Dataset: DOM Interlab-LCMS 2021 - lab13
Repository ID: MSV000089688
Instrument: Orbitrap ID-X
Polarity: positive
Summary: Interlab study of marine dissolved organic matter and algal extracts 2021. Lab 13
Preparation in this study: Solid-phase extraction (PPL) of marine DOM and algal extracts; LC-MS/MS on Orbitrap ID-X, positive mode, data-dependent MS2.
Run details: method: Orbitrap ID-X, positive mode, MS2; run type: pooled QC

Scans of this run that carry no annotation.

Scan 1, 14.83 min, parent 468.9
productMz: [89.1, 130.2, 133.2, 134.2, 173.5, 173.5, 177.3, 195.3, 239.4, 283.5, 284.5, 451.8, 452.8, 468.9]
rel_int: [59, 5, 46, 2, 3, 10, 15, 6, 9, 100, 12, 9, 2, 5]

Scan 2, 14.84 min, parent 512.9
productMz: [71.2, 87.1, 89.1, 133.2, 134.2, 173.5, 177.3, 283.5, 327.5, 327.5, 328.5, 495.9, 496.9, 512.9]
rel_int: [4, 4, 81, 78, 5, 10, 18, 12, 100, 4, 23, 9, 5, 13]

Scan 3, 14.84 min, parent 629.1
productMz: [89.1, 133.2, 136.2, 173.5, 173.5, 177.3, 248.4, 404.5, 405.5, 415.7, 516.8, 517.8, 629.0, 629.1]
rel_int: [7, 8, 6, 3, 9, 2, 2, 16, 4, 7, 23, 8, 100, 4]

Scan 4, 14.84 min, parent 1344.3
productMz: [173.5, 173.5, 173.6, 217.5, 439.6, 495.8, 496.8, 551.9, 552.9, 608.0, 609.0, 664.1, 665.1, 986.3]
rel_int: [11, 66, 11, 7, 21, 74, 45, 47, 33, 37, 31, 77, 100, 7]

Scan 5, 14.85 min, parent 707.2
productMz: [173.5, 439.6, 440.6, 495.8, 496.8, 497.8, 551.9, 552.9, 608.0, 609.0, 610.0, 664.1, 665.1, 666.1]
rel_int: [24, 34, 12, 94, 45, 9, 72, 34, 74, 36, 9, 100, 76, 18]

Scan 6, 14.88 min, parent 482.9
productMz: [89.1, 90.2, 130.2, 133.2, 134.2, 173.5, 177.3, 195.3, 239.4, 283.5, 284.5, 465.8, 466.8, 482.9]
rel_int: [60, 3, 5, 49, 2, 9, 13, 3, 4, 100, 14, 5, 4, 5]

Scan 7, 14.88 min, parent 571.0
productMz: [89.1, 90.2, 133.2, 134.2, 173.5, 177.3, 221.4, 265.4, 283.5, 327.5, 371.6, 372.6, 554.0, 571.0]
rel_int: [75, 5, 70, 6, 4, 23, 4, 3, 5, 5, 100, 24, 6, 27]

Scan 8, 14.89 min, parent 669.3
productMz: [97.1, 106.6, 107.9, 143.3, 173.5, 283.5, 284.5, 311.6, 312.6, 481.5, 544.5, 594.3, 604.5, 669.3]
rel_int: [4, 4, 4, 3, 34, 99, 19, 95, 18, 4, 3, 3, 4, 100]

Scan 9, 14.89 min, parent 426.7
productMz: [89.1, 101.2, 101.2, 133.2, 136.4, 173.5, 209.6, 211.4, 240.4, 241.4, 283.5, 310.4, 409.7, 426.7]
rel_int: [10, 11, 4, 4, 4, 24, 4, 4, 4, 5, 6, 4, 6, 100]

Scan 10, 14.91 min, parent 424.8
productMz: [71.2, 89.1, 130.2, 133.2, 134.2, 173.5, 177.3, 195.3, 205.8, 239.4, 240.4, 263.3, 343.5, 407.7]
rel_int: [4, 58, 7, 45, 3, 15, 10, 16, 2, 100, 10, 3, 3, 7]

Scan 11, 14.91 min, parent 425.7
productMz: [79.3, 89.1, 90.2, 101.2, 133.2, 162.4, 173.5, 177.3, 178.8, 239.4, 240.4, 343.5, 409.7, 425.7]
rel_int: [3, 16, 5, 6, 15, 3, 13, 3, 3, 19, 15, 4, 5, 100]

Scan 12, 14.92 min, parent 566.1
productMz: [173.5, 281.6, 282.6, 283.6, 299.6, 300.6, 309.6, 310.6, 311.6, 327.7, 328.7, 566.1]
rel_int: [2, 34, 100, 20, 33, 6, 32, 99, 22, 33, 9, 72]

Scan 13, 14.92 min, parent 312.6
productMz: [88.2, 92.3, 93.2, 108.1, 109.0, 173.5, 191.1, 196.8, 222.8, 256.5, 257.5, 312.5, 312.6, 312.7]
rel_int: [5, 4, 4, 6, 4, 5, 4, 4, 4, 100, 11, 5, 26, 17]

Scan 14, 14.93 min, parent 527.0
productMz: [89.1, 90.2, 130.2, 133.2, 134.2, 173.5, 177.3, 239.4, 283.5, 327.5, 328.5, 509.9, 510.9, 527.0]
rel_int: [64, 3, 7, 62, 4, 9, 18, 3, 4, 100, 22, 6, 2, 13]

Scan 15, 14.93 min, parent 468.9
productMz: [71.2, 89.1, 90.2, 130.2, 133.2, 134.2, 173.5, 177.3, 195.3, 239.4, 283.5, 284.5, 451.8, 468.9]
rel_int: [2, 72, 2, 2, 55, 3, 8, 18, 5, 10, 100, 15, 10, 3]

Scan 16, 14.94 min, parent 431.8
productMz: [105.1, 147.2, 148.2, 149.2, 165.3, 166.3, 173.5, 309.6, 309.6, 310.6, 310.6, 431.8]
rel_int: [9, 15, 100, 6, 41, 3, 6, 4, 27, 10, 5, 26]

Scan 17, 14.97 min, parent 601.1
productMz: [87.1, 89.1, 130.2, 133.2, 173.5, 173.5, 177.3, 371.6, 415.7, 416.7, 560.1, 561.1, 584.0, 601.1]
rel_int: [7, 88, 10, 88, 21, 27, 26, 7, 100, 17, 11, 10, 8, 38]

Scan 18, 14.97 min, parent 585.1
productMz: [89.1, 90.2, 133.2, 134.2, 173.5, 177.3, 197.4, 221.4, 283.5, 312.1, 371.6, 372.6, 540.1, 585.1]
rel_int: [100, 5, 83, 6, 29, 22, 5, 6, 5, 5, 81, 12, 5, 22]

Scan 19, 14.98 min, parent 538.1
productMz: [173.5, 281.6, 282.6, 283.6, 299.6, 300.6, 538.1]
rel_int: [4, 36, 100, 22, 38, 8, 33]

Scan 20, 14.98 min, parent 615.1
productMz: [87.1, 89.1, 102.0, 133.2, 134.2, 173.5, 177.3, 221.4, 233.5, 327.5, 415.7, 416.7, 598.0, 615.1]
rel_int: [5, 71, 3, 59, 5, 14, 22, 6, 3, 4, 100, 22, 7, 39]

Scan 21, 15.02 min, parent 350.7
productMz: [69.6, 71.2, 74.2, 76.8, 89.1, 96.7, 127.1, 133.2, 143.1, 151.2, 152.3, 170.7, 173.5, 235.8]
rel_int: [5, 8, 5, 5, 59, 6, 5, 18, 6, 100, 8, 6, 21, 6]

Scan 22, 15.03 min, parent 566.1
productMz: [281.6, 282.6, 282.6, 283.6, 284.6, 299.6, 300.6, 309.6, 310.6, 310.6, 311.6, 312.6, 327.7, 328.7]
rel_int: [24, 80, 28, 85, 9, 24, 30, 24, 70, 31, 100, 14, 24, 31]

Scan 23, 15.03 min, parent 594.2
productMz: [173.5, 173.5, 282.6, 309.6, 310.6, 311.6, 327.7, 328.7, 338.7, 594.2]
rel_int: [2, 4, 4, 30, 100, 21, 26, 7, 4, 40]

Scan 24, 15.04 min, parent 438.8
productMz: [89.1, 130.2, 133.2, 151.2, 173.5, 177.3, 195.3, 239.4, 240.4, 421.8]
rel_int: [46, 5, 40, 5, 6, 7, 5, 100, 8, 6]

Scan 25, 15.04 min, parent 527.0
productMz: [89.1, 90.2, 130.2, 133.2, 134.2, 173.5, 173.5, 177.3, 239.4, 283.5, 327.5, 328.5, 509.9, 527.0]
rel_int: [80, 4, 4, 81, 7, 7, 8, 19, 4, 6, 100, 18, 5, 13]

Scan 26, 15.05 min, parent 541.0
productMz: [89.1, 90.2, 133.2, 134.2, 146.8, 177.3, 197.4, 239.4, 283.6, 327.5, 327.5, 328.5, 523.9, 541.0]
rel_int: [62, 4, 65, 7, 4, 16, 4, 5, 4, 100, 5, 20, 5, 17]

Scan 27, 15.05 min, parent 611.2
productMz: [173.5, 281.6, 282.6, 283.6, 299.6, 300.6, 309.6, 310.6, 311.6, 327.7, 555.9, 566.1, 567.1, 584.0]
rel_int: [29, 24, 62, 13, 30, 6, 29, 74, 14, 26, 27, 100, 45, 38]

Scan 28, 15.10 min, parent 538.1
productMz: [173.5, 281.6, 282.6, 283.6, 299.6, 300.6, 538.1]
rel_int: [2, 34, 100, 23, 35, 8, 32]

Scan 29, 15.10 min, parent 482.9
productMz: [89.1, 90.2, 130.2, 133.2, 134.2, 173.5, 177.3, 195.3, 239.4, 283.5, 284.5, 465.8, 466.8, 482.9]
rel_int: [60, 2, 2, 42, 3, 3, 13, 3, 3, 100, 14, 5, 3, 7]

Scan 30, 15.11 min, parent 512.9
productMz: [89.1, 130.2, 133.2, 134.2, 173.5, 177.3, 221.4, 283.5, 284.5, 327.5, 328.5, 495.9, 496.9, 512.9]
rel_int: [84, 4, 77, 7, 27, 19, 4, 11, 5, 100, 20, 9, 5, 12]

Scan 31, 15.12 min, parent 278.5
productMz: [67.9, 68.4, 82.7, 95.5, 106.2, 112.0, 125.7, 151.2, 166.3, 173.5, 201.2, 219.3, 278.5]
rel_int: [3, 3, 3, 3, 4, 3, 4, 23, 45, 9, 31, 100, 57]

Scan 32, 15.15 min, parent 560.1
productMz: [78.1, 120.3, 151.2, 166.7, 173.5, 173.5, 181.7, 255.5, 354.5, 462.0, 493.4, 519.8, 554.7, 560.1]
rel_int: [5, 5, 6, 6, 6, 27, 6, 8, 5, 5, 5, 6, 5, 100]

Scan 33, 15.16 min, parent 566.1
productMz: [281.6, 282.6, 283.6, 299.6, 300.6, 309.6, 310.6, 311.6, 327.7, 328.7, 566.1]
rel_int: [33, 100, 21, 34, 8, 32, 100, 24, 33, 8, 59]

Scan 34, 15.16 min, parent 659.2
productMz: [89.1, 131.2, 133.2, 134.2, 173.5, 177.3, 221.4, 233.4, 279.8, 336.5, 459.7, 460.7, 642.1, 659.2]
rel_int: [100, 7, 92, 6, 19, 17, 7, 7, 6, 8, 63, 19, 7, 37]

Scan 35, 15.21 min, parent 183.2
productMz: [53.3, 60.0, 67.8, 101.1, 114.1, 115.2, 119.1, 132.1, 142.1, 155.1, 173.5, 173.5, 183.2, 183.2]
rel_int: [4, 19, 4, 5, 35, 4, 45, 10, 100, 23, 7, 14, 5, 14]

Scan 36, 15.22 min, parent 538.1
productMz: [173.5, 281.6, 282.6, 283.6, 299.6, 300.6, 538.1]
rel_int: [2, 35, 100, 22, 37, 8, 29]

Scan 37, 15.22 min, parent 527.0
productMz: [87.1, 89.1, 133.2, 134.2, 173.5, 177.3, 221.4, 239.4, 283.5, 327.5, 328.5, 509.9, 510.9, 527.0]
rel_int: [3, 81, 75, 5, 7, 17, 4, 5, 6, 100, 20, 6, 3, 16]

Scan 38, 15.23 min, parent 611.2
productMz: [173.5, 281.6, 282.6, 282.6, 283.6, 299.6, 300.6, 309.6, 310.6, 311.6, 327.7, 328.7, 567.1, 568.1]
rel_int: [30, 10, 30, 10, 26, 14, 12, 8, 25, 30, 9, 9, 100, 25]

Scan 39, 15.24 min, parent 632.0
productMz: [86.8, 130.2, 146.3, 153.9, 173.5, 179.1, 207.4, 233.4, 234.4, 235.4, 261.5, 283.5, 487.3, 587.1]
rel_int: [3, 3, 3, 3, 29, 3, 3, 100, 69, 5, 3, 6, 3, 4]

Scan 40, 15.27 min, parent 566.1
productMz: [173.5, 281.6, 282.6, 283.6, 299.6, 300.6, 309.6, 310.6, 311.6, 327.7, 328.7, 566.1]
rel_int: [2, 31, 100, 19, 30, 7, 31, 96, 23, 28, 8, 56]

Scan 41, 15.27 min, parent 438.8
productMz: [89.1, 133.2, 151.2, 173.5, 177.3, 195.3, 239.4, 240.4, 421.8]
rel_int: [51, 42, 4, 3, 8, 4, 100, 9, 6]

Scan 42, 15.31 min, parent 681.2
productMz: [173.5, 173.5, 310.6, 439.6, 440.6, 495.8, 496.8, 551.9, 552.9, 590.1, 608.0, 609.0, 664.1, 665.1]
rel_int: [31, 27, 6, 17, 9, 100, 29, 68, 27, 8, 63, 18, 69, 46]

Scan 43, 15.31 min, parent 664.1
productMz: [173.5, 173.5, 327.4, 383.5, 439.6, 440.6, 495.8, 496.8, 551.9, 552.9, 566.1, 608.0, 609.0, 664.1]
rel_int: [10, 45, 7, 18, 51, 12, 100, 38, 65, 22, 9, 51, 27, 44]

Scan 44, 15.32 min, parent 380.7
productMz: [71.2, 89.1, 133.2, 146.8, 146.9, 151.2, 172.9, 173.5, 177.3, 195.3, 196.3, 202.5, 315.8, 363.7]
rel_int: [5, 66, 32, 5, 6, 4, 5, 8, 6, 100, 9, 5, 4, 8]

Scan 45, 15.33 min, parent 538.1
productMz: [281.6, 282.6, 283.6, 299.6, 300.6, 538.1]
rel_int: [33, 100, 21, 32, 7, 30]

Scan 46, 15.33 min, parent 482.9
productMz: [89.1, 130.2, 133.2, 173.5, 177.3, 195.3, 239.4, 283.5, 284.5, 465.8, 482.9]
rel_int: [62, 2, 46, 3, 13, 5, 5, 100, 10, 6, 7]

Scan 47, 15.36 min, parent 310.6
productMz: [67.9, 72.2, 135.2, 161.3, 173.5, 173.5, 177.2, 234.8, 267.4, 270.5, 273.9, 280.2, 310.5, 310.6]
rel_int: [5, 6, 19, 36, 29, 16, 6, 5, 4, 6, 5, 5, 7, 100]

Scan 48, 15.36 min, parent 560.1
productMz: [73.0, 75.6, 89.1, 133.2, 173.5, 177.9, 200.6, 227.4, 251.1, 255.5, 339.0, 492.7, 519.8, 560.1]
rel_int: [3, 3, 4, 3, 29, 4, 4, 4, 4, 5, 4, 4, 5, 100]

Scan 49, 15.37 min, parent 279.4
productMz: [133.9, 146.8, 166.3, 167.3, 173.2, 201.2, 219.0, 219.3, 279.4, 279.5]
rel_int: [1, 1, 2, 1, 1, 11, 1, 37, 100, 3]

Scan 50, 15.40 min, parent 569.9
productMz: [89.1, 130.2, 133.2, 173.5, 173.5, 177.3, 205.7, 221.4, 283.5, 327.5, 371.6, 439.9, 554.0, 569.9]
rel_int: [51, 4, 52, 27, 7, 20, 2, 4, 3, 4, 100, 3, 9, 4]

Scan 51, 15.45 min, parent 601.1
productMz: [89.1, 130.2, 133.2, 134.2, 173.5, 173.5, 177.3, 371.6, 415.7, 416.7, 560.1, 561.1, 584.0, 601.1]
rel_int: [87, 10, 100, 7, 33, 12, 31, 8, 90, 20, 39, 16, 10, 46]

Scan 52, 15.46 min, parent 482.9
productMz: [85.2, 89.1, 90.2, 101.2, 133.2, 134.2, 173.5, 177.3, 283.5, 284.5, 285.5, 327.5, 466.8, 467.8]
rel_int: [6, 87, 11, 7, 61, 10, 40, 21, 100, 75, 9, 7, 6, 15]

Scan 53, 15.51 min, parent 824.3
productMz: [173.5, 173.6, 177.2, 225.4, 258.9, 353.8, 442.2, 453.0, 485.3, 599.9, 712.1, 713.1, 791.7, 824.3]
rel_int: [69, 20, 10, 11, 12, 12, 11, 11, 13, 15, 27, 24, 12, 100]

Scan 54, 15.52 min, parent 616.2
productMz: [89.1, 90.2, 99.3, 133.2, 173.5, 173.5, 177.3, 206.8, 234.3, 415.7, 416.7, 616.1, 616.1, 616.2]
rel_int: [17, 2, 2, 13, 5, 5, 3, 2, 2, 5, 5, 3, 2, 100]

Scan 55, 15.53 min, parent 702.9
productMz: [114.2, 223.3, 225.3, 285.3, 299.4, 355.4, 356.4, 359.4, 360.4, 371.5, 372.5, 429.5, 430.5, 445.6]
rel_int: [37, 41, 25, 51, 61, 100, 33, 60, 21, 51, 17, 36, 17, 18]

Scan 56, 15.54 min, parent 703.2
productMz: [114.2, 223.3, 225.3, 285.3, 299.4, 300.4, 355.4, 356.4, 359.4, 360.4, 371.5, 372.5, 429.5, 430.5]
rel_int: [42, 51, 29, 40, 66, 38, 100, 100, 58, 54, 60, 59, 32, 49]

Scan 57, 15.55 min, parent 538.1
productMz: [281.6, 282.6, 283.6, 299.6, 300.6, 538.1]
rel_int: [32, 100, 21, 33, 8, 25]

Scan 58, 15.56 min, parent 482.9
productMz: [89.1, 133.2, 134.2, 173.5, 177.3, 195.3, 239.4, 283.5, 284.5, 441.7, 465.8, 482.9]
rel_int: [59, 44, 3, 8, 14, 3, 3, 100, 12, 2, 6, 6]

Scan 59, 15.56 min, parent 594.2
productMz: [309.6, 310.6, 311.6, 327.7, 328.7, 594.2]
rel_int: [31, 100, 22, 33, 7, 31]

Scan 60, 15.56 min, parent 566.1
productMz: [281.6, 282.6, 283.6, 299.6, 300.6, 309.6, 310.6, 311.6, 327.7, 328.7, 566.1]
rel_int: [29, 97, 20, 28, 6, 29, 100, 23, 26, 6, 58]
